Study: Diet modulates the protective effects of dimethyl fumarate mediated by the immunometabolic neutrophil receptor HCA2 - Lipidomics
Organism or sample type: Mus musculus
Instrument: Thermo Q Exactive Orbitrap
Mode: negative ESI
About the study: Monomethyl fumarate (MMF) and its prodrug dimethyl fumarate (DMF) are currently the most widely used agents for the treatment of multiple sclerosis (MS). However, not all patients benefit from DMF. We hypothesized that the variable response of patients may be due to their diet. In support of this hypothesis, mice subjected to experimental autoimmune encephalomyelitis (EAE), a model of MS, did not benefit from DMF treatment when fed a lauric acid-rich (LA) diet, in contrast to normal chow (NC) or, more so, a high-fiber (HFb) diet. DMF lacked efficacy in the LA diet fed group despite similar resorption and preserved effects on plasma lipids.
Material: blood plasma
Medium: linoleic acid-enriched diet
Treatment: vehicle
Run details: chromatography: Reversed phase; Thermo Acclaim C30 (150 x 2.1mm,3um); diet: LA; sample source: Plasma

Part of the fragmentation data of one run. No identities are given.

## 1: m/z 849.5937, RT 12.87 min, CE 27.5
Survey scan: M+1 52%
61.988 Th, 100; 91.972 Th, 10; 91.978 Th, 8; 281.249 Th, 11; 282.252 Th, 9; 329.925 Th, 5; 597.122 Th, 6

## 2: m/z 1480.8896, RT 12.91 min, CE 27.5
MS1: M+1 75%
140.097 Th, 41; 197.081 Th, 41; 394.212 Th, 48; 494.521 Th, 47; 1480.873 Th, 100

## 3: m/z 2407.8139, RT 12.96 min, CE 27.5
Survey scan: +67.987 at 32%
281.249 Th, 100; 282.252 Th, 6; 283.264 Th, 34; 284.267 Th, 3; 508.340 Th, 7; 772.588 Th, 49; 773.591 Th, 10

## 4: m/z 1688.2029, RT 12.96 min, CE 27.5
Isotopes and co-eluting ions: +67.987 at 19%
119.031 Th, 5; 242.590 Th, 8; 262.246 Th, 7; 281.249 Th, 100; 283.264 Th, 29; 461.555 Th, 9; 555.872 Th, 9; 696.146 Th, 10; 772.588 Th, 26; 1152.382 Th, 10

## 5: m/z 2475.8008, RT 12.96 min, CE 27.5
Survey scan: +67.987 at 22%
281.248 Th, 100; 283.265 Th, 36; 636.161 Th, 13; 657.836 Th, 12; 772.589 Th, 69; 773.587 Th, 15; 1184.964 Th, 13; 1261.343 Th, 14; 1331.047 Th, 15; 1349.124 Th, 14

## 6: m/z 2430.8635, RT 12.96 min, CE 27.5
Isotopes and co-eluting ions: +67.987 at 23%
168.044 Th, 6; 268.734 Th, 3; 281.249 Th, 23; 283.264 Th, 7; 391.165 Th, 3; 460.369 Th, 4; 772.588 Th, 8; 795.639 Th, 100; 796.647 Th, 25; 1188.599 Th, 6

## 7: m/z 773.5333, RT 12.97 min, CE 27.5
168.044 Th, 5; 224.070 Th, 2; 281.249 Th, 100; 282.252 Th, 70; 283.264 Th, 34; 284.268 Th, 24; 509.346 Th, 2

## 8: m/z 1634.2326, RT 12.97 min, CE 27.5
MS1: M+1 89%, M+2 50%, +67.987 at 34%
130.298 Th, 7; 182.443 Th, 7; 183.270 Th, 8; 212.846 Th, 10; 217.894 Th, 8; 251.521 Th, 8; 281.249 Th, 100; 283.263 Th, 31; 500.399 Th, 11; 541.225 Th, 10; 772.588 Th, 22; 1041.750 Th, 14; 1135.457 Th, 14

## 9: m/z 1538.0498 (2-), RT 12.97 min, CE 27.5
221.033 Th, 17; 265.584 Th, 17; 272.562 Th, 19; 281.249 Th, 81; 283.265 Th, 28; 302.597 Th, 19; 306.083 Th, 39; 343.791 Th, 20; 360.488 Th, 20; 772.584 Th, 100; 773.597 Th, 33; 1217.103 Th, 29; 1231.199 Th, 26; 1454.855 Th, 58; 1455.875 Th, 63; 2289.067 Th, 36

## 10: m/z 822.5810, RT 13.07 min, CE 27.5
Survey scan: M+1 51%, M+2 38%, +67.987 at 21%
79.970 Th, 3; 85.967 Th, 3; 88.074 Th, 3; 91.974 Th, 38; 91.980 Th, 5; 126.977 Th, 3; 150.060 Th, 3; 244.205 Th, 3; 281.218 Th, 4; 281.249 Th, 100; 283.264 Th, 27; 404.376 Th, 4; 431.189 Th, 4; 508.408 Th, 4; 508.492 Th, 6; 508.570 Th, 5; 648.886 Th, 5; 663.768 Th, 4; 755.522 Th, 4; 772.578 Th, 5

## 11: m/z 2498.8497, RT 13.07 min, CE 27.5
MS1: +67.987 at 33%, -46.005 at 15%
273.627 Th, 24; 334.584 Th, 25; 342.242 Th, 24; 364.505 Th, 26; 447.181 Th, 27; 795.640 Th, 100; 1590.923 Th, 39

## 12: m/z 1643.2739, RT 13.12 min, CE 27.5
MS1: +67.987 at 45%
115.150 Th, 2; 115.954 Th, 3; 129.394 Th, 3; 149.621 Th, 4; 168.044 Th, 14; 260.203 Th, 4; 260.930 Th, 4; 272.067 Th, 5; 277.308 Th, 4; 281.248 Th, 18; 283.264 Th, 11; 299.478 Th, 4; 305.247 Th, 7; 366.661 Th, 5; 584.519 Th, 5; 772.592 Th, 8; 795.640 Th, 100; 796.643 Th, 83; 956.428 Th, 5
